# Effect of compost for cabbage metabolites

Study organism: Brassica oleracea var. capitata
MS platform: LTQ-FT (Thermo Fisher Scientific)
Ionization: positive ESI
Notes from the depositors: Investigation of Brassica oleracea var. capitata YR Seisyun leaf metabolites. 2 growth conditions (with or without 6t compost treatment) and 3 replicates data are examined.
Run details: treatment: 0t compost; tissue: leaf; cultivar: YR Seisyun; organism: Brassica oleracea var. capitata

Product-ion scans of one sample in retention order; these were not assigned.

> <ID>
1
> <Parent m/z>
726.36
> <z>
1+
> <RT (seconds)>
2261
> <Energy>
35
Ion m/z  Int.
333.38  160
374.41  154
427.85  280
492.35  162
553.74  226
608.62  428
609.42  469
613.44  1000
614.37  218
626.28  217
627.43  495
628.48  333
653.10  315
685.29  296
703.43  226
707.55  369
708.19  252
709.25  431

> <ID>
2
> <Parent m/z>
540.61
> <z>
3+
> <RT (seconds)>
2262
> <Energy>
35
Ion m/z  Int.
241.96  221
244.44  508
300.25  399
312.16  250
327.18  287
373.41  299
378.20  221
438.42  513
449.63  543
471.98  289
481.17  229
486.40  289
500.56  244
511.56  281
522.31  279
540.92  227
582.88  385
736.21  1000

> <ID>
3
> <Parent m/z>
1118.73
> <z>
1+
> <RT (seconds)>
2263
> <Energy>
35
Ion m/z  Int.
613.14  284
808.20  164
846.29  1000
876.92  143
1027.37  540
1082.62  183

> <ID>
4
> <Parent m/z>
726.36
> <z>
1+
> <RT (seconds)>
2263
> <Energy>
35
Ion m/z  Int.
510.10  70
514.05  70
535.91  82
546.30  81
553.43  99
608.30  752
609.39  338
613.38  1000
614.62  78
627.16  141
627.79  473
645.26  132
667.35  72
685.10  90
689.39  87
703.04  220
707.30  271
708.60  100

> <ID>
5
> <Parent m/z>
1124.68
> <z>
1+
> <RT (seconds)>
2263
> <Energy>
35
Ion m/z  Int.
863.52  28
864.51  22
994.58  68
995.56  78
1037.59  34
1038.65  43
1065.64  1000
1066.64  896
1095.60  34
1096.76  30
1105.66  226
1106.62  246

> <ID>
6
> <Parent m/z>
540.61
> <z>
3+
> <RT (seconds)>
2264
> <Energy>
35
Ion m/z  Int.
170.94  221
282.85  321
327.36  861
355.20  282
356.22  197
368.23  455
424.34  302
438.25  570
446.97  326
477.80  315
481.35  297
482.33  363
484.21  246
489.26  381
510.42  600
522.19  1000
729.06  292
917.14  214

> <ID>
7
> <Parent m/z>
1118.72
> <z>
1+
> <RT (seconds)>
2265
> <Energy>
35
Ion m/z  Int.
428.95  803
761.28  959
836.27  537
872.23  690
946.98  1000
1074.40  173
1082.15  216
1100.04  398
1100.88  440

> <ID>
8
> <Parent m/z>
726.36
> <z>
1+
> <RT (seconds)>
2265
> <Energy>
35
Ion m/z  Int.
271.30  90
370.24  85
410.32  80
471.37  73
514.08  83
608.39  290
609.31  192
613.22  1000
627.23  741
628.81  100
667.32  112
675.67  85
680.06  84
685.32  367
703.28  85
707.25  73
707.97  171
716.46  156

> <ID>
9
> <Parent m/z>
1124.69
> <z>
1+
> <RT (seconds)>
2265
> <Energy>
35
Ion m/z  Int.
994.61  54
995.58  73
1037.65  24
1038.70  39
1065.62  764
1066.62  1000
1095.63  23
1096.65  28
1105.70  190
1106.65  257

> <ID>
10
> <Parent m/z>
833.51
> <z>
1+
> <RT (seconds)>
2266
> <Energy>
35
Ion m/z  Int.
317.21  152
550.67  239
573.32  354
624.93  147
671.64  259
680.34  257
695.53  142
704.28  145
745.58  573
751.30  205
779.55  136
792.55  327
797.25  157
801.19  338
809.72  1000
810.64  898
814.38  504
815.34  653

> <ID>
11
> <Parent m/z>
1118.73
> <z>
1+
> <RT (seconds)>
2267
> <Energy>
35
Ion m/z  Int.
681.71  207
795.39  790
873.51  274
874.32  459
1004.61  1000

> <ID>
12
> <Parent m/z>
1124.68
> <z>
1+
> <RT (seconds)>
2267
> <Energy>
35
Ion m/z  Int.
863.53  21
994.65  36
995.64  65
1038.66  31
1065.68  583
1066.66  1000
1096.66  32
1105.65  130
1106.62  239

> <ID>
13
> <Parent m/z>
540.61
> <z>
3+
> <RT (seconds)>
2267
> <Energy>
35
Ion m/z  Int.
223.31  161
251.02  160
287.10  480
327.46  323
379.70  553
420.36  439
453.69  299
483.79  378
491.44  1000
504.31  638
505.31  119
512.56  672
522.77  433
564.54  151
609.33  474
679.87  199
736.87  488
1043.60  241

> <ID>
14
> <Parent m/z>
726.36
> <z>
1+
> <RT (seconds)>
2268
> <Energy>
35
Ion m/z  Int.
282.66  78
286.44  85
346.81  143
425.27  112
514.27  78
591.62  78
606.26  79
607.14  77
608.32  349
609.26  366
610.36  97
613.33  1000
614.50  144
627.47  463
628.51  83
685.43  210
707.51  174
708.29  145

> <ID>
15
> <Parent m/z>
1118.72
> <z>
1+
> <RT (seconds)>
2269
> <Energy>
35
Ion m/z  Int.
485.31  152
646.17  327
666.39  228
685.79  485
697.91  221
776.09  322
792.95  220
794.83  1000
830.39  212
909.46  275
962.85  405
993.92  415
1090.58  81
1100.89  240

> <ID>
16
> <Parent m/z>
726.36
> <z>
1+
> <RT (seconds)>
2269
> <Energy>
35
Ion m/z  Int.
227.31  77
329.45  78
451.37  162
498.41  77
528.12  60
584.39  61
597.68  90
608.33  245
609.35  211
613.49  1000
614.45  180
624.73  62
627.44  445
628.62  127
684.87  60
690.51  74
707.83  176
708.47  310

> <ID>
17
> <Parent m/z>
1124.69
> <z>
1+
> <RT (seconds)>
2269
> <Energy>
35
Ion m/z  Int.
863.40  25
994.65  59
995.62  64
1037.65  29
1038.62  43
1065.62  806
1066.62  1000
1095.56  35
1096.69  34
1105.62  187
1106.60  245

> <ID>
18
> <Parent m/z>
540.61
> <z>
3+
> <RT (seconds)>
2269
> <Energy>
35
Ion m/z  Int.
268.38  50
327.05  90
353.30  46
378.18  55
400.15  179
412.29  44
450.23  50
480.25  46
481.38  42
488.53  73
498.08  182
509.92  53
511.50  46
518.37  103
522.08  45
736.37  1000
737.12  85
1038.54  52

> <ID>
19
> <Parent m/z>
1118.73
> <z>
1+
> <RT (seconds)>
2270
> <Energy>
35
Ion m/z  Int.
339.88  392
668.40  116
671.38  723
681.44  238
779.03  238
838.17  220
891.65  229
892.31  159
956.79  159
1100.53  1000

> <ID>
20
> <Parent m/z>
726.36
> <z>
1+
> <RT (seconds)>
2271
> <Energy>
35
Ion m/z  Int.
333.42  69
471.33  57
527.22  61
554.49  89
579.26  66
595.09  55
608.25  435
609.33  304
611.06  77
613.48  1000
614.34  140
626.28  71
627.55  334
628.68  58
684.67  106
685.32  219
707.39  334
708.35  250

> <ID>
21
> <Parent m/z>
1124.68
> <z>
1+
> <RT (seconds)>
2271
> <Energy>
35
Ion m/z  Int.
863.49  27
864.51  22
994.53  63
995.70  67
1037.65  36
1038.79  37
1065.65  923
1066.66  1000
1095.53  37
1096.63  34
1105.65  187
1106.62  289

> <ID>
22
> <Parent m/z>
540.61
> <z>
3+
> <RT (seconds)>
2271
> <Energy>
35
Ion m/z  Int.
293.08  276
303.71  690
311.26  787
312.12  224
327.03  378
361.29  445
423.30  398
461.27  588
462.34  549
495.11  332
505.92  472
522.39  1000
523.29  870
525.80  225
728.06  796
736.46  536
784.47  268
808.41  269

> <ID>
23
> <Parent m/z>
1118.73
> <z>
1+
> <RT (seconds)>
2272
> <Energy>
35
Ion m/z  Int.
647.39  333
680.22  513
779.61  729
821.82  424
935.79  537
971.51  631
1060.17  270
1072.81  328
1091.87  1000
1101.80  587

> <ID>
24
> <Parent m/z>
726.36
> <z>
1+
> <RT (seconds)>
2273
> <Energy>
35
Ion m/z  Int.
417.45  154
457.59  127
470.20  101
529.27  126
564.40  251
591.39  183
608.17  456
609.26  662
612.99  378
613.65  1000
627.40  913
636.06  90
653.66  122
657.09  174
685.28  199
703.24  94
707.37  294
708.32  179

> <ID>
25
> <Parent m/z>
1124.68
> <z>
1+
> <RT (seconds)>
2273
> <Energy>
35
Ion m/z  Int.
863.41  29
994.59  76
995.70  63
1037.63  31
1038.63  36
1065.70  1000
1066.64  859
1095.69  39
1096.63  31
1105.63  227
1106.67  216

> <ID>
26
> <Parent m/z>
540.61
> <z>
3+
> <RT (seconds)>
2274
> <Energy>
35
Ion m/z  Int.
206.22  235
219.07  162
258.15  213
325.36  335
354.55  91
407.44  390
412.71  223
423.46  264
443.48  70
466.24  105
484.21  863
497.07  498
507.92  186
511.88  143
523.44  161
524.27  1000
736.58  309
771.86  342

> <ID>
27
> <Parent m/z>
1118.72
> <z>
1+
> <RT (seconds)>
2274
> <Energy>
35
Ion m/z  Int.
409.12  229
485.31  232
640.12  240
666.33  232
794.22  133
948.57  1000

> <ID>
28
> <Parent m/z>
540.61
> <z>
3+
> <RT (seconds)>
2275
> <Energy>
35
Ion m/z  Int.
178.17  282
212.28  199
235.33  349
239.03  289
245.31  657
258.26  478
266.59  530
309.30  334
327.17  193
374.99  759
386.41  283
405.26  240
441.22  450
448.63  489
511.39  474
523.39  1000
680.04  587
768.64  245

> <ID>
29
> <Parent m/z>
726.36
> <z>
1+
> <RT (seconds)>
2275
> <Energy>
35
Ion m/z  Int.
371.54  163
459.90  111
473.16  93
513.36  109
516.60  94
541.24  210
580.31  157
596.61  295
608.40  658
609.39  354
613.39  472
614.20  263
627.44  1000
628.56  96
671.57  169
685.53  207
707.26  372
708.12  250

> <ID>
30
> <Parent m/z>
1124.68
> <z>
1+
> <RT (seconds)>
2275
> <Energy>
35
Ion m/z  Int.
863.53  21
994.60  61
995.65  71
1037.73  28
1038.76  46
1065.73  682
1066.66  1000
1095.66  23
1096.80  47
1105.71  160
1106.67  277

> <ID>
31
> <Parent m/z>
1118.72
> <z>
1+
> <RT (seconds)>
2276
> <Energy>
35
Ion m/z  Int.
667.65  61
775.96  91
890.32  128
956.25  174
967.29  252
998.52  445
1004.29  126
1022.49  331
1036.36  386
1060.51  1000

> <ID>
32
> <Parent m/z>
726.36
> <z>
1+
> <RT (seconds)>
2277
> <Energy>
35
Ion m/z  Int.
333.73  210
353.30  159
373.91  150
459.60  91
487.15  112
564.46  106
608.09  400
609.43  343
612.65  129
613.49  1000
614.45  158
627.51  671
628.67  174
644.39  76
646.00  83
685.55  236
703.40  149
708.68  385

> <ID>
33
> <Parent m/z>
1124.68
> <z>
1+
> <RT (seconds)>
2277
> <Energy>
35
Ion m/z  Int.
863.53  27
864.48  21
994.59  69
995.62  69
1037.63  37
1038.67  42
1065.68  979
1066.64  1000
1095.61  31
1096.66  32
1105.67  210
1106.66  240

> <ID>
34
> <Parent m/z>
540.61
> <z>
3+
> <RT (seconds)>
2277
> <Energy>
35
Ion m/z  Int.
256.27  318
260.83  238
275.25  365
284.45  405
310.29  357
316.13  243
363.39  302
394.38  836
408.27  290
413.42  292
442.59  403
443.60  215
449.45  581
456.39  283
464.27  299
482.53  1000
483.35  416
509.59  889

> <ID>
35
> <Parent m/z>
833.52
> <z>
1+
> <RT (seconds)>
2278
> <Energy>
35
Ion m/z  Int.
317.35  272
503.31  165
541.42  128
555.32  147
573.42  1000
687.03  226
702.32  134
702.94  122
746.42  131
751.54  283
758.98  235
801.34  289
802.03  115
808.62  191
809.60  885
810.27  119
815.53  227
820.30  152

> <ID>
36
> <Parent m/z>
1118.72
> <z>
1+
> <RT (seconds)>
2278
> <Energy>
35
Ion m/z  Int.
664.39  185
761.32  1000
893.53  431
956.77  186
1056.28  389
1089.85  727
1091.70  926

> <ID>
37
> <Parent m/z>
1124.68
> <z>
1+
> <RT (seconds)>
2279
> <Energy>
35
Ion m/z  Int.
863.58  25
864.68  21
994.52  60
995.59  67
1037.69  25
1038.69  42
1065.67  859
1066.65  1000
1095.58  30
1096.73  36
1105.64  190
1106.64  259

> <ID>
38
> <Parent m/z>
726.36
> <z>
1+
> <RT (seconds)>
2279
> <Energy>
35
Ion m/z  Int.
333.20  179
399.20  92
595.26  123
608.35  323
609.44  734
611.49  121
612.88  161
613.50  1000
614.63  120
627.42  493
628.40  282
638.09  155
651.21  142
681.41  108
685.38  457
693.19  103
702.64  152
707.19  109

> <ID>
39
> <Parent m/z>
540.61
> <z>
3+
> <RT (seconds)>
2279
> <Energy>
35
Ion m/z  Int.
195.38  528
265.97  409
269.21  397
275.22  301
313.37  710
327.25  352
349.44  441
360.22  334
414.38  320
448.44  343
449.26  300
461.35  530
489.43  501
512.23  483
522.27  1000
523.24  464
642.66  404
736.40  407

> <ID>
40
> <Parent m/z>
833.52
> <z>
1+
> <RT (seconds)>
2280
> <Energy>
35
Ion m/z  Int.
277.31  261
545.62  195
573.28  937
591.60  249
610.17  228
631.12  164
702.79  268
749.92  170
773.24  168
775.87  156
784.05  332
792.68  289
801.13  161
808.53  147
809.81  380
810.44  428
814.90  236
815.53  1000

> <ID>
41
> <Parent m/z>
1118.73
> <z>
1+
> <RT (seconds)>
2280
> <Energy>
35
Ion m/z  Int.
372.38  202
485.06  487
555.20  843
597.18  460
631.67  747
662.25  989
823.94  914
894.89  417
988.49  728
1086.35  1000
1100.57  959

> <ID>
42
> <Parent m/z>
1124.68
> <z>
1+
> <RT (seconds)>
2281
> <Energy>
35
Ion m/z  Int.
994.56  64
995.74  69
1037.71  24
1038.64  33
1065.67  859
1066.66  1000
1095.64  31
1096.67  43
1105.66  168
1106.62  245

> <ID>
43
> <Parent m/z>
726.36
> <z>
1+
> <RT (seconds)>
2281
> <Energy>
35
Ion m/z  Int.
413.87  99
415.37  100
469.26  83
563.43  117
564.11  67
595.51  65
597.62  101
602.34  89
608.23  177
609.39  182
613.43  1000
614.55  251
627.40  573
628.51  206
643.78  169
648.53  78
685.51  129
707.58  194

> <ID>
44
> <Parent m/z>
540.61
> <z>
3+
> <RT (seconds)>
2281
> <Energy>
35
Ion m/z  Int.
223.11  91
226.19  110
232.19  272
258.87  106
327.23  215
404.93  394
447.33  142
476.35  109
491.30  361
496.39  260
498.83  196
508.86  100
522.46  347
537.87  112
680.22  134
681.46  92
692.21  95
736.52  1000

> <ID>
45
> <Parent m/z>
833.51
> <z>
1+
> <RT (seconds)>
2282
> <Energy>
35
Ion m/z  Int.
263.88  434
281.26  226
317.26  216
425.49  310
525.34  262
573.59  994
669.99  238
694.75  839
712.68  219
735.51  277
759.45  611
789.26  292
793.94  236
808.52  255
809.93  977
810.75  318
814.44  1000
815.33  533

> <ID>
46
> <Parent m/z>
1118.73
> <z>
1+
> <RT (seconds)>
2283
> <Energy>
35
Ion m/z  Int.
487.53  155
497.52  479
631.64  374
666.54  144
808.62  361
833.60  92
956.48  1000
1048.89  524
1087.13  967

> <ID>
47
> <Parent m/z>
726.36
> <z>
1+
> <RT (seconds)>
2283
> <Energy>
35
Ion m/z  Int.
371.35  132
469.38  122
544.39  290
554.23  117
608.21  500
609.19  671
612.64  353
613.64  964
614.68  189
627.29  1000
628.25  386
658.28  146
658.93  311
660.55  154
663.40  125
685.32  240
703.08  201
707.45  875

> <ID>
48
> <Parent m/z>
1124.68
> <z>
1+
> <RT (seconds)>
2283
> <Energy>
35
Ion m/z  Int.
864.52  22
994.56  55
995.70  66
1037.64  28
1038.65  41
1065.72  776
1066.65  1000
1095.64  26
1096.68  35
1105.68  170
1106.67  248

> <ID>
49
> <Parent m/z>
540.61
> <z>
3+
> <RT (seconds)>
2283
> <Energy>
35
Ion m/z  Int.
187.09  215
306.08  442
312.42  151
327.48  120
374.44  165
414.31  261
420.31  730
449.27  214
463.39  150
474.28  420
484.34  808
485.81  610
522.68  1000
523.56  297
526.25  120
540.38  312
736.48  710
784.48  295

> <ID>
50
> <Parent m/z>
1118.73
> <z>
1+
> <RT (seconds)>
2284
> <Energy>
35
Ion m/z  Int.
314.03  130
455.32  550
525.21  137
604.41  1000
665.33  743
794.24  297
891.88  204
955.51  335
956.65  851
1075.73  976

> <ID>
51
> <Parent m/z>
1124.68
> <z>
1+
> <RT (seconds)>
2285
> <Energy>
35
Ion m/z  Int.
863.58  21
994.62  85
995.70  73
1037.69  32
1038.68  45
1065.71  1000
1066.66  986
1095.65  38
1096.63  34
1105.69  241
1106.65  241

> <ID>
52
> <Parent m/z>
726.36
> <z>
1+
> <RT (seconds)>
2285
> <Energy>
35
Ion m/z  Int.
333.04  72
469.21  86
471.12  64
488.29  100
490.11  70
595.30  68
608.23  240
609.40  440
613.56  1000
627.40  854
628.47  330
631.55  111
652.25  110
685.07  229
685.85  67
702.31  108
707.34  327
707.95  101

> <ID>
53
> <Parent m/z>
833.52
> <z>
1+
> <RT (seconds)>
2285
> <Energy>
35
Ion m/z  Int.
317.28  672
335.37  301
507.57  320
572.65  365
573.58  742
580.74  434
639.27  309
670.61  310
702.83  531
758.97  522
759.59  401
797.43  463
801.36  841
808.57  513
809.76  1000
810.66  376
815.08  446
815.69  401

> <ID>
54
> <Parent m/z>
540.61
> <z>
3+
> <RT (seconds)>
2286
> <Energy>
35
Ion m/z  Int.
176.94  313
183.26  335
327.30  745
328.37  510
359.99  555
417.21  466
420.14  1000
462.27  562
466.26  579
481.04  534
482.44  415
483.26  677
491.39  618
495.42  376
512.43  386
523.23  773
736.26  799
807.48  489

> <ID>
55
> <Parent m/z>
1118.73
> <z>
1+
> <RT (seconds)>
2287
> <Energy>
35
Ion m/z  Int.
374.61  273
402.03  1000
485.33  170
587.35  146
610.24  129
666.06  227
753.30  237
794.68  556
797.64  450
845.76  659
956.19  128

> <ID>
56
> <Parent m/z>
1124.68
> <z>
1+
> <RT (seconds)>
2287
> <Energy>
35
Ion m/z  Int.
863.64  22
994.63  52
995.71  66
1037.71  22
1038.71  39
1065.74  707
1066.66  1000
1095.64  37
1096.67  31
1105.66  181
1106.66  252

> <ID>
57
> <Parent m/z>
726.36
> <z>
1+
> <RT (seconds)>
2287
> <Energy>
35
Ion m/z  Int.
267.06  115
462.14  136
470.11  275
551.26  147
595.29  137
608.45  234
609.25  299
609.86  133
613.40  694
614.42  134
624.74  184
627.49  1000
628.18  264
638.15  110
685.33  318
694.38  168
707.35  190
708.50  266

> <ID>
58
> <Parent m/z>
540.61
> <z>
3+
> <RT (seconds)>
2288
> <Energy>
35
Ion m/z  Int.
315.12  25
404.81  22
425.98  30
443.33  51
456.46  30
467.38  32
474.51  40
491.35  26
498.42  21
510.05  159
525.97  69
583.02  40
680.40  33
736.68  1000

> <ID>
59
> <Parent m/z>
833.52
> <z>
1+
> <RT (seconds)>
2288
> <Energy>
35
Ion m/z  Int.
313.33  385
315.01  463
317.31  549
541.26  456
558.99  451
573.46  907
678.08  482
688.61  568
699.57  402
702.99  700
745.19  382
747.50  527
759.21  396
800.60  477
809.86  780
810.61  683
815.08  741
816.35  1000

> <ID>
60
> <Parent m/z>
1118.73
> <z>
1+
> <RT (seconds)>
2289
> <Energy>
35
Ion m/z  Int.
664.37  223
746.36  1000
820.29  753
835.27  78
881.31  375
892.70  247
912.06  524
912.72  432
938.57  521
988.88  179
1045.52  511
1086.31  575
1087.64  444
1090.17  441

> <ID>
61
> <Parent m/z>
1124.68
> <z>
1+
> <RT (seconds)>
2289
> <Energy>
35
Ion m/z  Int.
863.45  22
864.59  23
898.53  27
994.63  67
995.70  78
1037.74  33
1038.66  29
1065.67  914
1066.67  1000
1095.58  33
1096.73  41
1105.67  216
1106.64  243

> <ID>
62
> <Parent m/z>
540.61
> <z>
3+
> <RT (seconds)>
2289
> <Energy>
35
Ion m/z  Int.
239.23  126
240.05  63
313.57  262
327.06  233
389.54  269
450.17  240
484.89  189
491.54  354
496.43  182
506.00  152
530.68  124
626.04  100
626.72  80
680.00  357
736.30  1000
737.03  258
774.99  62
933.21  103

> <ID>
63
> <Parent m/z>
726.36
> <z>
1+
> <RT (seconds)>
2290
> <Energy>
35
Ion m/z  Int.
279.16  134
413.15  61
415.41  70
545.35  61
553.65  134
554.62  62
608.45  221
609.40  453
613.43  1000
614.40  132
627.41  632
628.81  80
637.37  60
657.02  56
685.05  145
689.57  59
707.19  153
708.14  319

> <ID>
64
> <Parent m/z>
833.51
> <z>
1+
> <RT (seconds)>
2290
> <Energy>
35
Ion m/z  Int.
551.48  170
573.42  1000
577.47  564
670.25  204
671.11  198
694.95  142
702.74  257
747.63  251
759.07  132
793.07  178
796.80  223
802.37  263
808.46  190
809.55  343
810.25  613
813.82  140
815.20  855
816.37  394

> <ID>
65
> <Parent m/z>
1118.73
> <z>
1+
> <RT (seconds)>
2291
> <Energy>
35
Ion m/z  Int.
753.05  580
776.08  1000
898.67  188
907.04  687
1008.70  500
1100.59  170

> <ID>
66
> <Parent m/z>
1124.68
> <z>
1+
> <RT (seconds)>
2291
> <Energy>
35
Ion m/z  Int.
863.51  22
864.48  22
994.55  84
995.61  72
1037.64  36
1038.66  48
1065.68  1000
1066.65  904
1095.59  35
1096.62  47
1105.63  233
1106.67  248

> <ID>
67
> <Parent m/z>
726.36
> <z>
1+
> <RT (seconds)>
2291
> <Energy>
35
Ion m/z  Int.
311.57  62
543.82  89
549.77  57
553.72  87
564.62  53
607.86  86
608.69  218
609.44  276
613.32  1000
627.34  483
628.32  80
638.22  64
689.99  102
695.70  56
703.08  94
707.31  302
708.26  170
709.39  138

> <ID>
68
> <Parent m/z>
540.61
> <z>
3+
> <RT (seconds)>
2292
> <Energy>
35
Ion m/z  Int.
262.42  112
266.31  80
283.36  253
314.28  137
327.45  317
375.37  174
396.23  116
416.38  148
482.28  240
505.55  136
506.68  225
512.76  82
522.37  1000
523.26  636
583.54  120
680.05  380
737.00  365
948.95  177

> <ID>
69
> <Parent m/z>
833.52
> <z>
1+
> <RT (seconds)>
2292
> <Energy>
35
Ion m/z  Int.
303.26  85
455.01  105
536.33  88
573.45  348
589.37  131
670.14  126
694.69  181
702.41  92
724.28  81
751.40  231
758.49  114
802.43  256
808.42  193
809.53  1000
810.21  592
813.91  154
815.67  294
825.73  98

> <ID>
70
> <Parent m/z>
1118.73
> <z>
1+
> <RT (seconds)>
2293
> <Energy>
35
Ion m/z  Int.
485.27  329
521.34  628
622.93  341
781.01  267
793.96  377
938.79  325
989.39  246
1061.52  206
1075.97  326
1100.57  1000

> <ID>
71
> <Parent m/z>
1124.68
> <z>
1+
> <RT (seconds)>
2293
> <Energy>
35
Ion m/z  Int.
994.55  73
995.61  65
1037.67  29
1038.71  32
1062.81  23
1065.62  733
1066.61  1000
1095.53  24
1096.65  38
1105.65  165
1106.64  272

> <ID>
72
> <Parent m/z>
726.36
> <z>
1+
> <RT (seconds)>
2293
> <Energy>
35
Ion m/z  Int.
224.30  110
324.14  94
365.14  118
371.01  92
556.59  142
568.47  137
608.25  676
609.41  448
613.40  799
614.38  545
627.35  1000
628.45  271
633.23  118
667.35  101
681.44  116
685.49  245
707.19  486
708.15  350

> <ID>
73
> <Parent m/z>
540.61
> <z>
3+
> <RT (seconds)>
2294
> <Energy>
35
Ion m/z  Int.
281.01  268
286.91  418
327.13  935
368.08  342
406.28  568
409.42  349
465.60  245
480.71  835
481.50  300
503.14  307
505.47  958
508.50  537
522.18  1000
523.29  580
540.41  394
736.43  560
784.31  664
791.57  253

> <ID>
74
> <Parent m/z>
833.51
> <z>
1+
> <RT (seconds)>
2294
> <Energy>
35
Ion m/z  Int.
317.45  204
555.13  180
573.47  689
577.00  136
669.32  150
670.61  158
681.28  224
702.47  632
751.76  147
759.97  279
793.15  226
797.58  148
804.08  140
808.77  213
809.74  1000
810.84  464
815.17  715
818.96  122
